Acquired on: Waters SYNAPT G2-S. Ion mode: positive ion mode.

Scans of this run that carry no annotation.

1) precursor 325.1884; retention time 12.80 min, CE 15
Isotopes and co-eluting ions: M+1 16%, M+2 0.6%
strong (>30%): 266.1198
medium (5-30%): 111.0732 125.0894 168.0900 181.0617 182.0660 210.0986 238.1247 267.1196 267.1256 325.1909
weak (<5%): 123.0345 125.0967 134.0871 146.0458 150.0415 153.0788 161.1101 169.0924 176.0909 192.1216 206.1068 210.0701 220.1160 223.1338 268.1381 270.1149 306.2425

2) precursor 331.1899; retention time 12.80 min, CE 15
strong (>30%): 125.0981 132.0693 217.1070 273.1245 274.1605 291.1169 320.1604
medium (5-30%): 94.0651 109.0928 112.0650 134.0869 138.0775 138.0852 166.0771 171.1078 176.1134 203.1073 207.0204 209.1148 228.0731 233.1439 235.1061 242.8497 245.1025 264.1077 264.1196 276.0704 295.7538

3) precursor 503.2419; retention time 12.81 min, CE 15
strong (>30%): 388.1517 444.1670 444.1760 503.2430
medium (5-30%): 107.0785 109.0840 162.8923 168.0930 222.1311 229.1963 234.0406 236.1596 282.1666 349.1836 382.4146 389.1534 421.4567 424.2352 429.1732 436.2822 445.1712 446.1708 454.4280 460.8807 464.8347 476.8988 479.2377 493.2773

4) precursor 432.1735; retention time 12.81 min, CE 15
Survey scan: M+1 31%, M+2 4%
strong (>30%): 267.8315 373.1485 374.1355 432.1735
medium (5-30%): 123.9584 132.0030 132.0374 136.0645 192.1299 214.0878 238.1264 254.9264 273.7398 284.2456 286.0573 294.1510 295.1510 353.7531 364.9629 372.7026 373.1346 374.1488 376.1470 387.1720 388.1450 401.3742 409.8641 414.1717

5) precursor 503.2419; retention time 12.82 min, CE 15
strong (>30%): 168.0918 444.1712 445.1717 503.2412
medium (5-30%): 108.0770 119.0769 166.0830 171.9549 193.1221 230.1587 237.1616 238.1487 306.1500 381.0171 388.1366 388.1466 388.1535 389.1580 402.1710 444.1865 445.1525 445.1916 447.1843 447.2219 500.8603
weak (<5%): 157.0907 183.0929 427.1647

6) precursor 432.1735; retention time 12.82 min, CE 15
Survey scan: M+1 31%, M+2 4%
strong (>30%): 176.1180 374.1296 432.1722
medium (5-30%): 100.0631 124.0659 137.0859 139.0854 150.0816 150.0869 152.0964 155.1068 167.0778 168.0879 210.1320 211.7844 236.1064 266.1502 274.1613 276.1380 288.1565 294.1455 372.1263 373.1445 373.1569 374.1434 374.1516 413.1546 415.1653

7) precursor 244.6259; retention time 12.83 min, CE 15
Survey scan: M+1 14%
strong (>30%): 79.9597 90.9811 101.0981 119.9526 129.1403 130.0551 132.0737 133.0155 142.0952 144.0794 145.9365 151.8445 155.0857 163.0718 163.9137 166.1434 167.8577 168.1182 207.0177 207.0547 207.1041 227.1748 238.9884
medium (5-30%): 153.0764 162.9712 190.9858 223.8806 240.0852

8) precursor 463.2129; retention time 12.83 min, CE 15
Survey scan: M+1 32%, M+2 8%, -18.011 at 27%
strong (>30%): 404.1434 463.2145
medium (5-30%): 111.0727 128.0631 180.0937 210.9724 213.0427 213.0810 239.1819 254.1563 259.0437 266.1225 388.1518 401.7621 405.1409 405.1524 406.1497 422.1971
weak (<5%): 112.0691 133.0909 188.0216 220.1163 237.1172 248.1730 314.0661 324.8495 373.6736 406.1588

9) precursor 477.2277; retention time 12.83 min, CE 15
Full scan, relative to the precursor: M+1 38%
strong (>30%): 418.1600
medium (5-30%): 105.0616 125.0906 138.9395 140.0941 149.0839 161.1920 178.1057 178.1117 179.0954 197.1004 205.0735 234.1319 252.1386 276.0654 280.1323 300.0712 303.1825 364.1024 400.1494 401.1526 409.2768 418.9176 419.1492 419.1634 420.1559 422.1615 477.2219

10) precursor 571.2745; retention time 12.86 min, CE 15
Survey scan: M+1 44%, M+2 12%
strong (>30%): 470.1975 471.2003 512.2057 513.2102 571.2714
medium (5-30%): 138.9459 148.1015 151.0519 152.1153 170.0134 193.1200 246.1408 247.1261 261.1412 261.1727 304.1781 324.1146 332.1578 349.1347 350.1343 406.1035 443.2168 443.9859 451.0906 467.1728 470.1883 514.2125 544.6799

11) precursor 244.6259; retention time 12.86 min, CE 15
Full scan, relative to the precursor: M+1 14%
strong (>30%): 83.1087 126.0813 140.0977 145.0928 162.9250 185.1453 207.1048 228.9677
medium (5-30%): 163.1119 185.0868 207.0139

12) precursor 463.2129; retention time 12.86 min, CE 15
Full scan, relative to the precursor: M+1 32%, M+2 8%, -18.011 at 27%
strong (>30%): 404.1438 405.1461 463.2133
medium (5-30%): 119.0793 128.0626 153.0313 153.0791 157.0936 166.1169 182.0715 189.0461 194.1234 222.1347 231.0519 241.0343 266.1190 267.1234 404.6786 406.1399 406.1552 406.1633 406.1940
weak (<5%): 100.0682 192.1264 220.9046 238.1293 253.0652 307.2004

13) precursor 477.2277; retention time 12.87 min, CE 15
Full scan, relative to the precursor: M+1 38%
strong (>30%): 400.1492 418.1577 477.2278
medium (5-30%): 116.1216 125.0851 134.0896 151.0665 156.0556 177.8602 194.1047 222.0934 225.1171 252.1371 253.1310 280.1325 281.1420 281.8282 282.1108 282.1482 372.1534 417.1781 419.1623 420.1569 420.1791 420.6818 440.1335 459.1187 462.1327

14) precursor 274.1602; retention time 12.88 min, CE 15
strong (>30%): 65.9219 67.9226 78.9790 94.0599 98.8709 100.0537 118.0513 121.0568 134.0352 150.0809 162.0825 209.1719 212.1123 216.0952 237.1986 243.0064 252.1043
medium (5-30%): 125.1457 132.0700 146.0792 148.0998 178.0715 188.1159 210.1755 224.1087 245.0892 254.0218 263.1234

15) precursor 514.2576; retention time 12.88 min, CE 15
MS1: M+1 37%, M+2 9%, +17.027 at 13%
strong (>30%): 455.1883 456.1913 514.2546
medium (5-30%): 50.9594 119.0771 178.0981 180.0887 204.1249 222.1325 252.9063 289.1685 317.1640 335.1795 360.6888 400.6502 408.3499 413.1464 425.8712 427.1948 428.1984 454.2008 454.2113 455.2094 455.2336 456.1694 459.1808
weak (<5%): 309.0995 460.0654

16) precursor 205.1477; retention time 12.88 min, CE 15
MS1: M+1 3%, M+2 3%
strong (>30%): 67.0509 121.0547 135.0707 143.1077 146.0779 150.0830
medium (5-30%): 90.0598 91.0489 93.0647 94.0586 95.0799 112.0552 117.1321 124.0309 127.1117 136.0279 144.1098 163.0653 180.0874

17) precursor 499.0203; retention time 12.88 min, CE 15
strong (>30%): 440.1907 444.1709
medium (5-30%): 99.0605 100.0710 112.0690 124.0665 152.0614 163.0634 181.1389 193.1576 208.1175 222.1368 252.1454 260.1423 298.9063 301.2007 305.1635 349.1794 349.3807 353.0972 385.0472 441.1726 442.1590 442.1928 443.1810 444.1853 462.3162 477.4465

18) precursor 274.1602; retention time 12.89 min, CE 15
strong (>30%): 93.0633 104.0531 120.0730 121.0573 148.0659 194.0732 215.0913 224.1139 252.1042
medium (5-30%): 59.0704 80.9746 98.0512 103.0454 112.0697 120.0496 126.0815 126.0862 149.0499 150.0818 152.0484 155.0839 164.0947 172.0361 178.1088 200.0912 220.0891 225.1112 248.2023

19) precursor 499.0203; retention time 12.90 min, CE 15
strong (>30%): 440.1807 440.1910 441.1736 441.1849 444.1697 444.1840
medium (5-30%): 84.0734 105.0622 145.0815 165.0790 176.1225 177.1176 202.1109 205.1299 213.1083 231.0882 267.1607 318.7998 342.1529 357.7154 379.1983 424.1476 441.1954 442.1751 442.1877 443.1898 465.1437 482.0114

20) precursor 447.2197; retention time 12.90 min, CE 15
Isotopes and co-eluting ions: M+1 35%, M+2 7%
strong (>30%): 222.1324 388.1504
medium (5-30%): 165.0794 223.1365 249.1430 387.1672 388.1705 389.1530 390.1503 447.2172
weak (<5%): 109.0937 121.0911 137.0872 166.0815 250.1249 268.1356 390.1429 391.1555

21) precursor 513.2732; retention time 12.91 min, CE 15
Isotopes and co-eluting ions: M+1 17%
strong (>30%): 454.2034 455.1890 456.1907 513.2701
medium (5-30%): 112.0690 122.0890 124.0675 166.0758 176.1335 229.2627 252.0979 261.1400 288.1901 316.1766 317.1627 335.1757 336.1758 412.9896 427.1927 429.1926 445.0923 453.1770 454.1780 455.1786 455.2089 457.1856 457.1999 457.4791

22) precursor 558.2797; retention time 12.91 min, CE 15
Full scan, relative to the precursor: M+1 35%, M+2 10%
strong (>30%): 499.2097 500.2145 558.2798
medium (5-30%): 112.0676 126.0832 208.1115 301.2990 361.1895 379.1945 481.7839 500.1901 501.2024 501.2178 515.2979 555.9446
weak (<5%): 58.0608 99.0546 124.0665 231.1177 351.9176 362.1903 378.8584 413.0826 454.1454 483.0721 500.1759 521.7438 532.6583

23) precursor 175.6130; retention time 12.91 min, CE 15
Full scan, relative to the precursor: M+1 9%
strong (>30%): 79.0145 100.0698 105.0628 143.1116 159.1052

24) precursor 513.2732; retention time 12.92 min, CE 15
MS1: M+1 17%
strong (>30%): 454.2041 455.1866 455.2071 513.2698
medium (5-30%): 112.0664 145.0912 184.0680 187.1004 204.1228 232.1152 242.8819 247.1261 249.1140 249.1415 289.1723 317.1628 335.1733 339.1106 427.1940 428.1942 453.1694 456.1848 456.2024 457.1692 457.1986
weak (<5%): 257.1234 437.7699 456.1466

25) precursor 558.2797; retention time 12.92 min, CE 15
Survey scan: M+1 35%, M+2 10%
strong (>30%): 499.2100 558.2776
medium (5-30%): 112.0674 126.0836 192.0895 219.1093 238.1260 277.1290 318.1144 344.1602 481.1968 500.1943 500.2046 500.2169 501.2103 538.1908
weak (<5%): 124.0674 137.0721 152.0961 212.1337 220.1230 230.1357 266.1587 296.0490 310.8933 315.1810 361.1976 362.1749

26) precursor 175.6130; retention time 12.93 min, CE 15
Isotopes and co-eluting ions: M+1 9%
strong (>30%): 150.1137

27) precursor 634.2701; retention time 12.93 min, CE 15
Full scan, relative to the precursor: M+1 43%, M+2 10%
strong (>30%): 575.2022 576.2017
medium (5-30%): 289.1685 317.1599 335.1730 557.1875 576.2275 577.1974 577.2105 634.2678
weak (<5%): 157.9512 179.0751 180.9847 203.1410 204.1208 208.9462 261.1743 286.1766 318.1638 336.1725 337.1819 499.1314 558.2017 559.1960 576.2463 576.7474 578.2007 579.2048

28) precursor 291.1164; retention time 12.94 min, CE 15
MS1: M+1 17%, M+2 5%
strong (>30%): 125.0991 291.1155
medium (5-30%): 84.0742 88.0294 110.0599 111.0717 112.0667 126.1014 136.0135 147.0033 167.0201 168.0893 168.8351 171.1011 172.8770 188.0289 189.0459 194.8685 208.1175 208.9986 212.2460 216.7489 224.0841 236.1144 246.1303 261.9048 264.3079 264.9052

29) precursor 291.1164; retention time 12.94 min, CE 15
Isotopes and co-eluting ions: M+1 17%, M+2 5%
strong (>30%): 125.0985 291.1158
medium (5-30%): 67.0499 119.0928 123.0724 126.0801 126.1020 136.9621 148.0669 150.0776 153.0141 153.0566 161.0833 171.1001 173.1072 187.0289 189.0412 189.0453 189.1242 216.0499 246.9882 248.9706 289.2468
weak (<5%): 78.9837 126.1055 177.1008 206.0543 224.0726

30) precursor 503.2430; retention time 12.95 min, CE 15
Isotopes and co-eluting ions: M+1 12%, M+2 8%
strong (>30%): 402.1753 444.1723 444.1835 445.1746 503.2435
medium (5-30%): 80.0130 123.0373 129.0584 153.8561 177.0771 189.0445 219.1313 220.0278 247.1275 293.0863 306.1496 326.3677 354.0392 357.3836 368.8310 388.1473 398.1800 412.0791 438.1553 445.1673 460.3945 461.3488 501.3163

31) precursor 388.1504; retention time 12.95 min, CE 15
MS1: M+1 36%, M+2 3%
strong (>30%): 222.1328 388.1506
medium (5-30%): 109.0198 109.0974 120.0742 123.0368 129.0109 137.0882 138.0821 147.0688 165.0818 176.1353 186.1029 189.0387 189.0463 192.0882 204.1219 234.1921 244.1252 250.1446 267.1524 268.1268 297.9192 304.0993 317.7236 376.6681 380.2635 385.4746

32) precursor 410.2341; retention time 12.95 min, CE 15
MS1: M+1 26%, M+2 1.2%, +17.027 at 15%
strong (>30%): 281.1406 309.1599 310.1633 323.1719 324.1783 333.1997 351.1660 410.2305
medium (5-30%): 94.9915 111.0618 134.9819 135.1072 143.1094 147.1071 170.8352 189.0409 191.0892 206.1045 224.1135 225.1163 228.1248 236.1053 351.1864 352.1793 369.7050 376.1531 384.6886 410.2389

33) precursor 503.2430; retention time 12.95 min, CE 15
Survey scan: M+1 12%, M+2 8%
strong (>30%): 444.1723
medium (5-30%): 133.0921 165.0765 175.1038 180.0893 212.1345 219.1341 222.1363 305.1682 327.1143 388.1480 399.1740 444.1865 445.1734 445.1911 446.1823 448.1682 503.2407
weak (<5%): 127.0895 134.9817 147.1085 150.0790 159.1043 164.0977 271.3069 306.1454 394.6673 445.9181

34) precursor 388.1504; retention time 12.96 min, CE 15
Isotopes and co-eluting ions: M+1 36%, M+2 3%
strong (>30%): 222.1314 222.1359 388.1480
medium (5-30%): 78.9775 112.0675 114.0722 118.0585 136.1006 137.0879 138.0919 152.0991 163.1081 165.0817 173.1238 182.9843 193.1193 194.1100 223.1348 239.1575 253.1047 268.1498 270.0953 293.0947 314.0877 332.1976 361.2379 372.1205 377.1814

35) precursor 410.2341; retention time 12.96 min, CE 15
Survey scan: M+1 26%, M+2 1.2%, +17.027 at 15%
strong (>30%): 224.1112 282.1516 323.1712 351.1647 410.2306
medium (5-30%): 107.0776 110.0541 112.0698 134.9863 135.1078 150.0799 151.1184 152.0971 206.1035 207.0969 236.1141 246.1196 283.1477 291.1449 309.1551 310.1623 324.1825 333.6809 350.1772 350.7037 351.6546 352.1904 381.3868

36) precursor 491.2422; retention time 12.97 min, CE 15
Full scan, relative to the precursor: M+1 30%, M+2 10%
strong (>30%): 432.1742 491.2436
medium (5-30%): 191.0941 294.1501 295.1498 386.1733 414.1620 433.1747 434.1699
weak (<5%): 135.1088 145.0911 163.0989 248.1457 266.1551 276.1386 338.1271 356.1135 416.1760 431.1518 434.1829 434.1890 435.1827 483.9787

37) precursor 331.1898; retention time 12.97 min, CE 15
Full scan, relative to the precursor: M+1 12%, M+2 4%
strong (>30%): 125.0983 154.1125 203.0911
medium (5-30%): 91.0474 99.0634 108.0746 109.9803 126.9716 130.0597 162.1170 171.1030 172.0797 175.1001 180.0890 193.1218 203.0698 203.1048 212.0178 216.1226 217.1061 226.0940 233.1456 240.0312 245.1217 251.1099 303.1616 307.1484 319.9774

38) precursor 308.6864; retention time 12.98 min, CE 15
strong (>30%): 91.0166 98.0526 249.1416 279.1526
medium (5-30%): 81.0530 111.0722 117.0628 119.0793 124.0653 134.9810 137.0609 162.1187 167.0874 168.0887 174.0809 176.0932 179.1141 182.1056 188.0949 190.1143 192.1119 203.1148 237.2619 250.0903 250.1297 250.1372 281.1440 292.1541

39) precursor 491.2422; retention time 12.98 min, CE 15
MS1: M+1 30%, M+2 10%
strong (>30%): 432.1719 433.1785 491.2422
medium (5-30%): 163.1002 276.1396 294.1491 295.1533 386.1695 414.1645 433.1679 434.1693
weak (<5%): 135.1080 145.0921 153.1066 191.0910 191.0979 260.3134 266.1562 312.1584 387.1734 390.1253 434.1810 435.1730

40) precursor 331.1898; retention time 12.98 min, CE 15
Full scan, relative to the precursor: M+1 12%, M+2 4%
strong (>30%): 125.0988 272.1177 302.1555
medium (5-30%): 78.9785 96.0767 112.0684 121.0550 125.0491 136.0683 141.0591 151.0706 157.0924 176.0985 184.0823 188.0582 189.1094 212.1091 224.9142 227.7782 230.1382 233.1437 234.1639 260.0648 262.1485 279.8585 293.1266 312.1614 331.1878

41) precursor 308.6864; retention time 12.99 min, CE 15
strong (>30%): 93.0645 125.0650 125.0757 158.0853 167.0997 221.0630 249.1421 265.1364
medium (5-30%): 71.0812 110.0548 121.0582 133.0584 153.0997 168.0911 180.0865 182.1036 191.1069 221.1488 222.0715 227.0959 230.0956 238.8507 250.0828 250.1183 250.1486 251.1168 281.1484 281.8986

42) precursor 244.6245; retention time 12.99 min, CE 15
strong (>30%): 58.9126 61.0559 97.9138 100.1059 102.0736 102.9067 137.0607 164.9724 174.1023 184.2180 190.9866 206.1014 227.0414 228.1896
medium (5-30%): 64.0476 85.0724 104.0513 155.8987 160.8943 166.0747 170.0241 171.1342 171.9071 202.1172 207.0155 208.1017 224.0727 225.1864

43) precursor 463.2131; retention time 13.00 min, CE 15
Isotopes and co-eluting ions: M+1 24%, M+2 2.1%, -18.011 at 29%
strong (>30%): 266.1208 404.1406 463.2146
medium (5-30%): 69.0275 79.0502 83.0449 87.0389 93.0641 111.0740 143.1071 153.0801 154.0812 176.1280 180.0940 189.0412 190.2202 222.0977 231.0506 233.1534 263.1614 300.8857 316.6882 405.1425 405.1511 406.1355 407.1582 410.2524 437.6609

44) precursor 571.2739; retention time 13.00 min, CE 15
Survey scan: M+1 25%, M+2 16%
strong (>30%): 261.1432 470.1972 512.2056 513.2114 571.2760
medium (5-30%): 111.0543 133.0902 148.0516 164.0613 194.1196 195.1316 218.1469 219.1337 247.1257 258.0649 262.1473 264.9336 304.1395 304.1824 332.1717 350.1753 367.1331 431.9485 452.1888 460.6777 471.2085 484.2141 526.2569

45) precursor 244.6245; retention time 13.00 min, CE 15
strong (>30%): 78.0943 93.0609 135.0942 179.9774 187.0712 203.0061 207.0191
medium (5-30%): 154.0850 178.1128 224.0812

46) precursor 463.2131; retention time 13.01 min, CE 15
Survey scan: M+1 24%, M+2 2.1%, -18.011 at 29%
strong (>30%): 404.1442 463.2121
medium (5-30%): 58.0614 69.0293 87.0380 107.0768 111.0726 143.1084 150.0462 172.1286 173.0421 181.0757 191.0529 192.1210 220.1070 221.1250 222.1329 231.0508 238.1281 244.2164 244.2275 266.1187 268.1376 405.1449 405.2104 406.1432 406.6525
weak (<5%): 373.1226

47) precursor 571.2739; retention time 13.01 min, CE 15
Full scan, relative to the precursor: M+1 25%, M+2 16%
strong (>30%): 512.2020 571.2740
medium (5-30%): 136.0658 167.1089 177.1387 193.1190 219.1340 247.1291 258.1421 261.1426 287.1464 332.1634 333.1750 350.1814 367.4290 391.1919 442.2061 452.1903 470.1981 471.1952 472.1905 498.1986 512.1209 512.2148 513.2080 515.2012 557.1895 559.0341

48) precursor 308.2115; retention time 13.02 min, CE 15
strong (>30%): 58.0024 68.0467 78.9798 93.0669 108.0741 112.0697 115.9325 120.0704 134.9844 137.0635 153.0258 154.8208 158.9163 159.0739 221.1494 221.8034 249.1418 249.1495 250.1440 267.1543 273.1470 274.1611 282.8087
medium (5-30%): 121.0566 152.0492 179.1189 209.0572 308.2100

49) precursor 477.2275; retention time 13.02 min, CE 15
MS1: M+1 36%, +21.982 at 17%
strong (>30%): 280.1307 418.1587 419.1630
medium (5-30%): 83.0801 94.0594 128.9274 149.0862 158.9480 178.1101 180.0872 180.9912 224.1072 224.1164 246.9980 254.1146 254.1567 276.0676 281.1396 320.2626 324.2949 331.3576 367.3041 374.1415 400.1490 419.1527 431.0224 459.7383 477.2265

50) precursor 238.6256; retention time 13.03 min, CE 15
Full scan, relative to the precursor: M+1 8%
strong (>30%): 81.0286 81.9236 100.0712 113.0708 132.0380 171.0988 180.0603 182.1100 207.0185 233.1198
medium (5-30%): 55.9041 80.1087 119.9370 120.0358 125.0992 130.0933 180.1243 210.1466 216.0847

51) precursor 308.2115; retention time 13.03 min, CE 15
strong (>30%): 93.0651 247.1651 249.1408 308.2096
medium (5-30%): 105.0630 113.0724 122.0526 125.0603 125.0656 137.0640 137.0977 159.1366 171.0988 178.0679 189.0462 191.1134 193.0631 193.1193 203.9420 206.1003 206.1076 222.0978 225.1444 261.1390 277.0166 279.1460 281.1548 296.1619
